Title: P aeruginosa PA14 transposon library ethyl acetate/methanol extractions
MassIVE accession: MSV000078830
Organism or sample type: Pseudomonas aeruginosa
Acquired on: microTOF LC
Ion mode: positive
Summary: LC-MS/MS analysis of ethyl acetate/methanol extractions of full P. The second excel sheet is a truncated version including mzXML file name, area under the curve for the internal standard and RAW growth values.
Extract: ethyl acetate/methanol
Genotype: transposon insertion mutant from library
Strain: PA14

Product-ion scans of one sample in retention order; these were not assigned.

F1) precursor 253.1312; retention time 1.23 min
110.0751:8 | 125.0788:10 | 149.9116:6 | 167.1131:5 | 172.9618:8 | 191.0928:10 | 192.9565:11 | 195.1185:8 | 197.1135:11 | 198.9294:29 | 199.0692:7 | 205.0946:8 | 206.0908:9 | 208.9372:9 | 216.9397:20 | 217.9322:9 | 234.9488:100 | 235.1206:9 | 236.9421:7 | 237.2954:12

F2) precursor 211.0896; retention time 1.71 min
96.9941:4 | 102.9714:4 | 115.9697:4 | 125.0502:4 | 142.9854:3 | 165.0734:3 | 168.0691:100 | 182.0800:5 | 183.0881:28 | 184.0936:4 | 196.0625:36 | 197.0686:8 | 211.0865:82

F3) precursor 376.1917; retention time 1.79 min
84.0438:7 | 86.0953:7 | 125.0695:15 | 136.0743:17 | 151.0846:9 | 153.1000:22 | 154.9083:7 | 162.0736:8 | 163.0602:12 | 166.1234:9 | 181.0952:45 | 182.0855:11 | 183.1415:8 | 198.1214:7 | 203.1095:7 | 217.0956:8 | 220.1458:10 | 225.1041:9 | 229.0518:7 | 229.1543:42 | 230.1528:8 | 231.2371:9 | 233.1408:7 | 235.1598:12 | 239.1398:44 | 245.0859:11 | 249.1540:9 | 255.0949:10 | 256.0461:9 | 268.0941:7 | 273.0428:9 | 292.1126:7 | 294.1902:18 | 295.1669:7 | 303.1167:9 | 312.1901:100

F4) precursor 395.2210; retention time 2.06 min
86.0953:13 | 101.0723:10 | 110.0729:79 | 123.0554:8 | 138.0592:6 | 148.0754:6 | 155.0929:100 | 160.0914:8 | 168.1008:12 | 176.0824:11 | 181.1017:7 | 182.1010:8 | 183.1461:9 | 193.1276:10 | 195.1073:13 | 199.1124:13 | 208.1087:7 | 217.1198:45 | 220.1056:9 | 221.1041:7 | 227.1109:7 | 245.1102:10 | 248.1147:9 | 249.0999:27 | 257.1042:7 | 266.1257:87 | 267.1247:13 | 276.1691:7 | 302.1655:8 | 314.1668:10 | 322.1750:13 | 334.1875:12 | 345.1715:11 | 346.1534:8 | 363.1709:13 | 364.1815:7

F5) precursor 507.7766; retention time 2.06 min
70.0658:18 | 110.0736:20 | 155.0922:13 | 167.1188:11 | 182.0837:11 | 191.0808:19 | 207.1326:11 | 209.0915:24 | 215.1370:14 | 217.1168:100 | 218.1172:13 | 232.1004:13 | 235.1145:40 | 237.1215:43 | 246.1231:26 | 252.1420:14 | 266.1287:34 | 294.1203:13 | 314.1703:55 | 315.1696:12 | 327.1616:14 | 328.1905:17 | 329.1793:12 | 337.1972:17 | 337.6820:13 | 345.1755:29 | 345.6772:11 | 346.1511:42 | 363.1769:32 | 413.2505:12 | 446.2009:15 | 473.2244:28 | 474.2107:37 | 476.2720:15 | 477.2519:17 | 491.2260:37

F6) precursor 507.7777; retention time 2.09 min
70.0691:6 | 101.0724:7 | 110.0737:28 | 155.0925:36 | 180.1091:7 | 181.0988:15 | 191.0820:19 | 198.1287:7 | 199.1091:10 | 208.1114:10 | 209.0920:12 | 217.1188:100 | 226.1193:9 | 235.1225:11 | 237.1173:14 | 246.1217:16 | 249.0958:13 | 266.1271:29 | 267.1245:9 | 300.1452:7 | 314.1715:69 | 315.1722:10 | 318.1524:8 | 327.1546:8 | 328.6833:9 | 337.1882:9 | 339.2009:7 | 345.1654:16 | 346.1582:19 | 347.1460:6 | 363.1748:31 | 446.2091:11 | 473.2141:15 | 474.2115:30 | 475.2158:9 | 491.2278:17

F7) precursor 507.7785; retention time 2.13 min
70.0669:25 | 110.0729:30 | 155.0953:19 | 181.0963:12 | 183.1456:7 | 191.0816:28 | 192.0956:7 | 199.1087:8 | 208.1096:33 | 209.0939:16 | 217.1199:100 | 218.1224:7 | 235.1182:13 | 237.1173:15 | 246.1181:12 | 249.0980:14 | 263.1259:8 | 266.1264:44 | 272.1379:7 | 296.1586:9 | 300.1442:12 | 314.1711:69 | 315.1721:12 | 318.1540:8 | 322.1733:6 | 328.1823:12 | 328.6895:13 | 345.1664:34 | 346.1500:28 | 363.1778:50 | 364.1776:9 | 446.2185:8 | 448.2687:10 | 473.2253:21 | 474.2126:26 | 491.2327:17

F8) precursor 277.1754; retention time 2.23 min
70.0667:74 | 84.0473:20 | 86.0993:24 | 98.0633:16 | 116.0729:10 | 120.0829:11 | 130.0485:21 | 137.0922:9 | 142.1104:9 | 144.0852:11 | 147.0751:44 | 151.1207:13 | 152.0402:9 | 167.0861:7 | 169.1328:35 | 170.1402:9 | 179.0076:10 | 183.1481:100 | 185.0530:9 | 194.1423:12 | 195.1323:8 | 209.1108:8 | 211.1428:49 | 212.2118:8 | 216.9362:7 | 227.1050:29 | 228.1157:8 | 231.0920:8 | 234.0373:8 | 234.9548:7 | 244.1296:39 | 250.1009:8 | 257.9946:8 | 263.0978:7 | 264.2084:11 | 271.1295:7

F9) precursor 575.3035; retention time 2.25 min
70.0660:5 | 98.0580:6 | 101.0724:5 | 120.0835:30 | 183.1484:7 | 198.1240:7 | 203.0925:5 | 213.1285:5 | 214.1289:6 | 216.0966:9 | 217.1339:65 | 218.1366:10 | 226.1175:33 | 234.1094:15 | 244.1273:17 | 245.1252:52 | 246.1336:6 | 286.1194:4 | 314.1439:19 | 322.0617:5 | 323.1744:7 | 331.1613:42 | 332.1651:9 | 333.1653:6 | 342.1660:6 | 344.0207:5 | 350.1757:6 | 358.1490:5 | 411.1865:8 | 428.2159:100 | 429.2164:9 | 430.2050:11 | 442.2520:9 | 447.2559:5 | 453.1548:5 | 470.2305:11

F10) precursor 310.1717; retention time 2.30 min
70.0698:23 | 84.0829:23 | 93.0739:7 | 98.0580:7 | 104.0503:19 | 107.0537:9 | 110.0753:7 | 112.0771:8 | 120.0821:41 | 121.0875:7 | 143.1153:6 | 147.1102:29 | 148.1146:7 | 161.0207:7 | 181.0972:15 | 198.0726:8 | 200.1773:9 | 203.1098:10 | 208.1460:7 | 210.1371:9 | 211.0528:7 | 211.1362:6 | 217.1394:32 | 218.1358:10 | 226.1561:31 | 227.1190:7 | 229.0135:6 | 230.1048:9 | 239.1158:8 | 243.0051:8 | 244.1656:100 | 245.1601:13 | 254.1291:7 | 255.0648:8 | 300.1699:23 | 303.1089:7

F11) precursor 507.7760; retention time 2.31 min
110.0709:21 | 127.0901:13 | 151.0848:11 | 167.1192:10 | 191.0842:35 | 199.1041:18 | 207.1294:19 | 208.1105:32 | 215.1431:14 | 217.1174:100 | 226.1163:14 | 235.1195:26 | 249.0914:16 | 266.1303:24 | 272.1382:10 | 295.1493:12 | 296.1584:21 | 300.1423:11 | 312.1861:11 | 314.1678:53 | 315.1683:12 | 318.1617:11 | 326.1702:10 | 328.6927:15 | 331.1105:13 | 337.6930:26 | 345.1658:27 | 346.1510:35 | 347.1492:12 | 363.1783:35 | 404.6854:10 | 473.2223:12 | 474.2086:46 | 475.2121:15 | 476.2459:13 | 491.2264:12

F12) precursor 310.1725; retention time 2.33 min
70.0671:29 | 71.0725:6 | 84.0808:14 | 104.0558:27 | 110.0819:6 | 116.0729:6 | 120.0818:71 | 121.0908:17 | 129.1027:32 | 130.0891:49 | 147.1134:45 | 148.0810:7 | 153.0971:8 | 160.0515:7 | 171.1027:7 | 173.0039:7 | 181.1187:7 | 200.1141:6 | 201.1433:6 | 202.1117:6 | 208.1459:7 | 209.1310:8 | 217.1333:74 | 218.1415:17 | 222.0545:6 | 226.1571:34 | 238.8004:9 | 243.1195:6 | 244.1648:100 | 245.1411:7 | 246.1676:9 | 257.0434:7 | 268.9300:7 | 269.0450:7 | 300.1700:30 | 301.1698:6

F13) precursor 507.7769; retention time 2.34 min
110.0772:15 | 155.0891:13 | 181.0986:12 | 191.0812:13 | 193.0896:9 | 213.1274:9 | 217.1166:100 | 218.1268:12 | 223.1166:13 | 235.1107:11 | 237.1202:22 | 245.1199:15 | 246.1238:19 | 255.1191:9 | 263.1346:8 | 266.1226:26 | 283.1086:9 | 286.1303:10 | 296.1372:12 | 301.1474:9 | 302.1595:11 | 314.1732:43 | 318.1523:14 | 327.1608:8 | 328.1734:12 | 334.1848:8 | 345.1636:10 | 346.1574:21 | 363.1716:18 | 446.2138:14 | 469.1816:10 | 473.2190:11 | 474.1969:19 | 476.2471:11 | 491.2446:17 | 492.2352:8

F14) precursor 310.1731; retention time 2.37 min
70.0692:12 | 84.0823:13 | 103.0582:3 | 104.0559:11 | 120.0820:38 | 129.1045:11 | 130.0870:10 | 147.1143:42 | 209.1296:11 | 217.1344:38 | 226.1547:22 | 227.1344:3 | 244.1662:100 | 245.1617:10 | 254.1329:3 | 300.1721:15

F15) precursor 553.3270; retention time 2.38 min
70.0672:4 | 86.0954:18 | 96.0799:5 | 116.0729:6 | 147.0718:7 | 168.0763:5 | 183.1494:32 | 185.1253:9 | 195.0747:10 | 198.1262:6 | 211.1436:20 | 212.1048:33 | 213.1229:5 | 216.1014:7 | 217.0864:4 | 227.1101:6 | 229.1557:100 | 230.1203:13 | 240.1575:5 | 244.1331:30 | 245.1227:15 | 260.2210:4 | 267.1315:13 | 309.1434:5 | 310.1634:7 | 321.6843:5 | 325.1872:27 | 326.1806:11 | 327.1767:5 | 343.1930:12 | 400.0947:5 | 422.2331:5 | 440.2561:12 | 441.2528:6 | 465.1758:5 | 553.3296:13

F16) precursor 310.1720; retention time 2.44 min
70.0639:24 | 71.0294:7 | 98.0641:10 | 104.0523:20 | 115.0860:7 | 120.0830:71 | 129.0996:25 | 130.0871:19 | 143.0877:8 | 147.1132:43 | 148.1220:7 | 149.0777:7 | 158.0176:7 | 167.0777:7 | 167.1518:7 | 173.0623:10 | 182.1078:7 | 192.0367:7 | 197.1672:7 | 209.0662:7 | 213.0201:8 | 215.1184:7 | 217.1333:55 | 226.1536:25 | 227.1281:16 | 228.1487:7 | 231.0529:8 | 244.1655:100 | 245.1350:8 | 246.0547:7 | 248.0383:10 | 254.0964:7 | 257.0839:8 | 275.1216:11 | 300.1589:21 | 301.1642:14

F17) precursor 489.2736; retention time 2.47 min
86.0948:18 | 116.0690:11 | 117.0775:10 | 120.0786:16 | 136.0770:25 | 137.0874:9 | 147.0753:10 | 183.1461:52 | 187.1048:10 | 199.1082:10 | 203.0791:10 | 209.0892:12 | 211.1409:94 | 212.1466:12 | 213.0871:14 | 229.1501:13 | 233.1277:100 | 234.1379:10 | 244.1415:23 | 245.1272:13 | 246.1488:8 | 261.1223:67 | 262.1229:16 | 263.1357:51 | 279.1346:45 | 280.1372:12 | 284.1388:9 | 289.1027:9 | 305.1508:14 | 310.1624:12 | 326.2157:10 | 341.1693:11 | 374.2032:18 | 376.1843:18 | 457.8733:9 | 462.4813:8

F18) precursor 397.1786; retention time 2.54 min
72.0861:15 | 120.0757:19 | 122.9846:12 | 159.0849:13 | 196.0587:12 | 201.1002:16 | 228.1070:13 | 229.1479:26 | 235.1106:14 | 240.0676:16 | 245.0831:22 | 249.1067:21 | 250.0499:20 | 258.0707:20 | 259.1117:21 | 259.2754:12 | 268.0666:25 | 269.0440:18 | 270.0780:18 | 271.0654:13 | 285.1051:20 | 286.0960:16 | 291.1036:14 | 295.1530:17 | 297.1152:100 | 303.1224:26 | 312.0865:14 | 319.1393:18 | 320.1203:26 | 338.1322:27 | 340.1334:17 | 363.1306:24 | 364.1171:16 | 381.1533:24 | 382.1259:34 | 383.1387:15

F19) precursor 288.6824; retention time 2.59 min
86.0956:6 | 93.0492:6 | 96.9880:5 | 110.0744:100 | 116.0747:10 | 121.0628:5 | 129.1100:5 | 130.0605:7 | 138.0640:9 | 143.0771:5 | 154.9164:6 | 158.0659:10 | 161.1015:5 | 173.0542:6 | 176.8989:6 | 178.0657:6 | 178.1359:24 | 180.1522:5 | 190.0372:14 | 192.0547:6 | 194.1361:6 | 197.0959:5 | 206.1277:10 | 207.0363:7 | 208.0448:6 | 223.1563:43 | 224.1777:6 | 227.1363:5 | 228.1076:6 | 234.9548:5 | 237.0994:7 | 251.1534:18 | 262.1578:6 | 263.0875:7 | 272.0750:6 | 273.0642:5

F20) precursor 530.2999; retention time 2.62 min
70.0661:4 | 120.0832:10 | 127.0889:10 | 155.0807:17 | 156.0907:3 | 217.1355:10 | 218.1373:5 | 221.1272:4 | 229.1559:100 | 230.1618:22 | 231.1601:4 | 236.1682:4 | 240.0237:4 | 245.1264:6 | 246.1353:7 | 252.1394:5 | 254.1801:3 | 255.1057:6 | 284.1385:15 | 286.1775:12 | 291.1336:4 | 309.1425:3 | 311.6693:3 | 346.1763:4 | 377.1158:3 | 382.6941:4 | 383.2291:11 | 386.2061:3 | 392.6589:3 | 430.4861:3 | 484.2926:3 | 502.2747:3

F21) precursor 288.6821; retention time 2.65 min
70.0714:7 | 83.8921:6 | 86.0961:13 | 103.0493:6 | 110.0734:100 | 110.1267:7 | 111.0731:10 | 116.0730:6 | 117.0778:5 | 134.9912:6 | 136.0895:6 | 137.0794:6 | 138.0820:6 | 149.1092:7 | 159.0693:12 | 167.1687:7 | 178.1352:65 | 179.1357:9 | 185.0705:6 | 194.1136:6 | 204.0284:6 | 207.1418:6 | 209.0943:8 | 222.1687:9 | 223.1570:80 | 224.1629:14 | 234.1208:6 | 234.9550:6 | 240.0631:6 | 245.0664:6 | 246.9359:7 | 247.1242:6 | 249.1545:7 | 251.1461:28 | 253.1547:8 | 263.1394:6

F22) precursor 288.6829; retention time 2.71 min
70.0681:12 | 81.0443:7 | 93.0494:5 | 95.0581:5 | 110.0737:100 | 111.0740:11 | 116.0695:10 | 136.0891:5 | 166.0658:4 | 178.1339:46 | 179.1428:6 | 181.1027:4 | 183.1477:6 | 185.0873:3 | 206.1339:4 | 223.1542:38 | 224.1593:5 | 251.1498:15 | 252.1488:5

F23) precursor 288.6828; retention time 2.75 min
70.0664:13 | 83.0591:4 | 86.0952:9 | 93.0428:4 | 94.0414:4 | 95.0628:6 | 102.0936:4 | 109.0741:5 | 110.0734:100 | 111.0749:14 | 116.0734:22 | 120.0826:6 | 122.0744:5 | 140.1112:5 | 144.0849:4 | 145.0505:4 | 155.0984:6 | 162.0490:4 | 162.1102:6 | 167.0692:4 | 173.0705:5 | 175.1142:4 | 178.1355:40 | 179.1314:9 | 193.1156:5 | 206.1325:5 | 214.9406:4 | 223.1579:76 | 224.1609:10 | 224.2343:4 | 234.9542:5 | 236.9908:5 | 241.0904:4 | 243.1534:4 | 251.1491:35 | 285.1707:4

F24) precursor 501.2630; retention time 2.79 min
70.0681:12 | 110.0681:12 | 123.1188:11 | 127.0872:23 | 155.0821:37 | 183.0979:17 | 203.1060:11 | 204.1354:26 | 212.0996:14 | 213.0872:28 | 214.0815:16 | 217.1282:15 | 224.1386:12 | 229.0969:19 | 230.1123:100 | 233.1262:35 | 234.1340:12 | 244.1581:11 | 245.1278:24 | 261.1198:18 | 277.0932:10 | 318.1603:10 | 319.1389:11 | 321.1118:16 | 337.2307:14 | 349.2054:12 | 365.2067:10 | 368.0587:10 | 371.0117:13 | 377.3987:15 | 380.1403:11 | 387.2069:14 | 392.1771:10 | 402.2510:12 | 415.2016:11 | 496.2561:10

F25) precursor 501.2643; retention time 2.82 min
70.0676:14 | 120.0799:5 | 136.0780:19 | 137.0786:8 | 155.0829:21 | 183.1482:27 | 184.0776:14 | 199.1206:5 | 204.1394:10 | 213.0893:21 | 214.0859:5 | 217.1353:22 | 218.1398:5 | 229.0991:21 | 230.1131:100 | 231.1147:9 | 233.1242:21 | 234.1346:5 | 240.1784:5 | 245.1329:11 | 252.1373:17 | 253.1363:8 | 261.1222:26 | 268.1609:7 | 269.1733:5 | 301.1870:12 | 302.1538:6 | 337.2245:58 | 365.2200:6 | 387.2050:7 | 390.1806:10 | 399.2053:8 | 408.1977:8 | 476.2521:6 | 480.2495:5 | 484.2936:7

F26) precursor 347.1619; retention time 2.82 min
91.0574:35 | 119.0521:27 | 136.0759:60 | 173.0841:11 | 179.0878:12 | 180.0664:17 | 190.0721:18 | 197.0956:12 | 224.1021:15 | 225.0977:17 | 237.0539:11 | 239.1056:12 | 247.1116:15 | 262.1312:24 | 267.1174:15 | 271.1213:41 | 272.1412:53 | 273.1325:21 | 276.1232:14 | 286.1084:13 | 292.1305:20 | 300.1466:28 | 301.1414:66 | 310.1505:100 | 319.1630:14 | 323.1376:13 | 324.1494:11 | 338.1515:14

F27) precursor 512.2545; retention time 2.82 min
93.0737:14 | 119.0537:19 | 120.0828:16 | 136.0776:57 | 147.0380:14 | 212.1187:11 | 217.1316:100 | 218.1339:11 | 230.1158:28 | 233.1304:59 | 246.1312:14 | 261.1209:49 | 264.1180:13 | 291.1393:11 | 307.1053:15 | 310.1624:17 | 326.1005:12 | 333.1600:14 | 337.2264:25 | 347.1961:13 | 348.1887:13 | 359.2055:67 | 363.6826:12 | 379.6691:12 | 383.7039:12 | 384.1910:14 | 386.2051:12 | 387.2003:22 | 390.1610:17 | 405.2138:18 | 430.1905:16 | 432.2213:13 | 462.2314:14 | 474.2757:12 | 502.2621:26 | 503.2621:15

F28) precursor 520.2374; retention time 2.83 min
91.0580:12 | 136.0743:28 | 220.1019:11 | 233.1165:12 | 271.1255:13 | 272.1323:20 | 300.1434:19 | 310.1454:12 | 333.1590:16 | 335.1378:12 | 338.6595:24 | 347.1486:11 | 349.1467:12 | 350.6609:21 | 359.6603:20 | 373.1781:13 | 373.6816:15 | 383.6664:12 | 391.6823:50 | 392.1861:39 | 392.6780:17 | 394.1960:47 | 394.6934:20 | 422.2006:18 | 430.1901:28 | 430.6884:12 | 454.1981:12 | 454.6985:15 | 462.7189:11 | 463.2142:32 | 467.2119:11 | 475.7309:100 | 476.2231:73 | 476.7258:29 | 511.7142:31 | 512.2220:15

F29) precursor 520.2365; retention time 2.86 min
136.0784:29 | 156.0769:10 | 227.0917:13 | 310.1462:28 | 332.6602:13 | 337.7952:11 | 346.6624:16 | 350.1485:14 | 359.6696:13 | 372.6701:18 | 373.1649:11 | 381.6845:16 | 382.1727:11 | 385.2043:15 | 391.6879:20 | 392.1903:23 | 392.6766:13 | 394.1926:43 | 395.1973:11 | 422.1991:19 | 422.7052:11 | 430.1997:14 | 439.2018:11 | 455.1538:12 | 462.7242:20 | 463.2106:26 | 463.7126:14 | 467.2282:11 | 475.7254:100 | 476.2266:62 | 476.7376:32 | 497.7242:14 | 511.7306:11 | 512.2203:13 | 512.7279:12 | 520.2316:15

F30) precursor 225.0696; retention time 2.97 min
120.0830:4 | 128.9436:5 | 131.9720:5 | 138.9748:5 | 144.9052:6 | 150.1227:4 | 152.0501:14 | 153.0420:7 | 155.9655:6 | 170.0597:11 | 171.0562:4 | 174.9894:4 | 178.0334:8 | 178.2313:6 | 179.0586:100 | 180.0581:15 | 181.0748:11 | 196.0843:6 | 202.9737:4 | 203.9374:4 | 207.0578:57 | 208.0588:4 | 221.0585:6

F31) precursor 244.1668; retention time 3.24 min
130.0677:17 | 144.0776:8 | 145.0509:18 | 147.0614:8 | 154.0845:6 | 158.0614:16 | 159.0676:48 | 160.0676:9 | 161.0772:11 | 162.0818:8 | 172.0715:33 | 173.0794:9 | 175.0640:18 | 184.0764:24 | 185.0739:5 | 189.0806:10 | 196.0860:7 | 208.0723:6 | 212.1097:19 | 242.1624:25 | 244.1672:100

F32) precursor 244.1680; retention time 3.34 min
120.0410:11 | 130.0605:11 | 159.0654:100 | 160.0726:21 | 161.0772:13 | 162.0575:26 | 166.0661:8 | 171.0310:14 | 172.0769:82 | 173.0828:13 | 174.0535:9 | 175.0725:9 | 176.0691:14 | 177.9092:12 | 184.0725:48 | 185.0837:25 | 186.0889:14 | 187.0880:12 | 198.0904:22 | 199.0965:15 | 200.0600:14 | 209.0817:14 | 214.1289:14 | 222.9482:19 | 235.9427:8 | 242.1548:20

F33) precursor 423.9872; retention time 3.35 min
111.9893:9 | 143.0923:13 | 155.9653:9 | 185.0183:13 | 191.0578:11 | 202.9826:8 | 210.9509:8 | 224.9544:11 | 230.0081:8 | 245.8651:12 | 255.0240:9 | 275.0374:7 | 276.1802:12 | 277.1238:11 | 282.0049:8 | 287.0151:8 | 289.0068:100 | 290.0093:27 | 291.0080:19 | 293.0069:10 | 301.0039:11 | 307.0219:24 | 308.0184:10 | 309.0076:8 | 313.0541:8 | 318.9579:9 | 320.8732:12 | 331.2316:8 | 333.9904:16 | 351.1151:11 | 355.3559:8 | 367.1190:10 | 376.9669:8 | 378.9992:8 | 380.6763:12 | 398.2483:9

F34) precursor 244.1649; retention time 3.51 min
92.0533:6 | 104.0555:9 | 105.0384:7 | 110.0750:7 | 134.0668:7 | 144.0467:6 | 156.0845:7 | 158.0689:7 | 159.0685:100 | 160.0726:12 | 162.0572:7 | 163.0405:5 | 165.0078:6 | 167.0645:5 | 170.0651:8 | 171.0724:4 | 172.0741:31 | 173.0874:9 | 174.0531:7 | 175.0637:9 | 176.0722:5 | 184.0740:41 | 185.0787:16 | 186.0777:11 | 197.0865:6 | 200.0686:7 | 201.0796:5 | 202.0932:5 | 212.1119:21 | 214.1285:5 | 228.0879:7 | 242.1497:14

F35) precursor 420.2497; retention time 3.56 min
100.0751:8 | 120.0478:10 | 130.0893:10 | 147.1118:9 | 177.1105:8 | 187.9862:16 | 188.9400:8 | 209.9753:16 | 222.9097:9 | 231.1012:9 | 246.1445:8 | 249.9616:21 | 250.9579:9 | 256.9227:14 | 260.1589:10 | 273.9882:11 | 276.9217:9 | 278.9407:9 | 282.9364:9 | 287.0163:13 | 288.8930:8 | 289.0086:100 | 290.0124:11 | 292.9989:10 | 294.1483:8 | 294.9778:14 | 295.9451:12 | 301.0020:17 | 305.0244:10 | 307.0224:57 | 308.0195:12 | 309.0126:8 | 320.9957:23 | 331.3818:10 | 332.9793:13 | 334.9940:11

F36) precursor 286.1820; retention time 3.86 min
104.0544:6 | 130.0603:7 | 146.0622:7 | 156.0766:12 | 158.0576:9 | 159.0698:73 | 162.0604:18 | 171.0694:10 | 172.0751:20 | 174.0567:7 | 175.0647:7 | 176.0688:15 | 183.0614:14 | 184.0752:46 | 185.0779:25 | 186.0636:20 | 188.0737:8 | 189.0715:5 | 190.0497:6 | 197.0866:10 | 198.0892:41 | 199.0961:17 | 200.0734:13 | 204.9485:8 | 208.0260:7 | 210.0905:9 | 212.1036:34 | 226.1245:7 | 228.9359:7 | 230.1140:7 | 241.1402:7 | 244.1685:6 | 254.1558:9 | 270.1851:37 | 284.1889:8 | 286.1810:100

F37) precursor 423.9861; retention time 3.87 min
143.0921:7 | 146.0580:16 | 174.9626:9 | 187.9863:8 | 188.9839:7 | 190.9606:8 | 191.9749:7 | 193.9405:8 | 205.0215:7 | 224.9510:9 | 251.9081:7 | 266.9263:8 | 269.9130:11 | 273.0321:6 | 274.9841:7 | 282.9365:8 | 288.0170:8 | 289.0086:100 | 290.0109:12 | 290.3068:8 | 291.0023:10 | 292.9899:13 | 294.9482:7 | 299.9979:6 | 303.8855:6 | 307.0152:29 | 308.0289:12 | 309.0295:7 | 312.9751:6 | 331.3819:9 | 332.9778:8 | 334.0016:8 | 335.0121:6 | 335.2821:10 | 369.0139:11 | 395.9867:9

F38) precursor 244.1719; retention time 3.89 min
130.0677:3 | 131.0727:2 | 145.0508:1 | 146.0582:2 | 147.0678:2 | 156.0847:2 | 158.0591:4 | 159.0681:47 | 160.0704:7 | 161.0737:2 | 168.0807:2 | 170.0540:2 | 172.0763:29 | 173.0819:4 | 175.0639:4 | 184.0760:23 | 185.0827:14 | 186.0914:4 | 198.0950:2 | 242.1550:20 | 244.1694:100

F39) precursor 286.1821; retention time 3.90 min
103.0556:9 | 130.0677:7 | 142.0648:13 | 146.0638:11 | 147.0690:19 | 148.0368:8 | 158.0589:29 | 159.0680:85 | 160.0734:34 | 162.0512:27 | 168.0845:10 | 170.0626:8 | 172.0780:27 | 173.0723:18 | 174.0638:17 | 175.0639:34 | 183.0704:21 | 184.0771:88 | 185.0779:31 | 186.0570:42 | 188.0717:17 | 190.0751:8 | 197.0841:9 | 198.0914:61 | 199.0796:9 | 200.0733:21 | 210.0907:9 | 213.0542:9 | 225.1233:8 | 229.9499:9 | 231.1209:9 | 240.1395:25 | 268.1593:15 | 270.1867:39 | 284.1984:31 | 286.1827:100

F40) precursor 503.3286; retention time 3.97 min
159.0690:3 | 162.0573:4 | 186.0860:4 | 187.0960:4 | 198.2247:3 | 242.1509:4 | 244.1687:100 | 245.1750:20 | 254.0880:4 | 260.1665:38 | 261.1667:5 | 321.8326:4 | 324.3417:4 | 333.9746:3 | 338.2047:4 | 398.7949:4 | 417.8433:4 | 421.8137:4 | 484.2808:3 | 493.1299:3
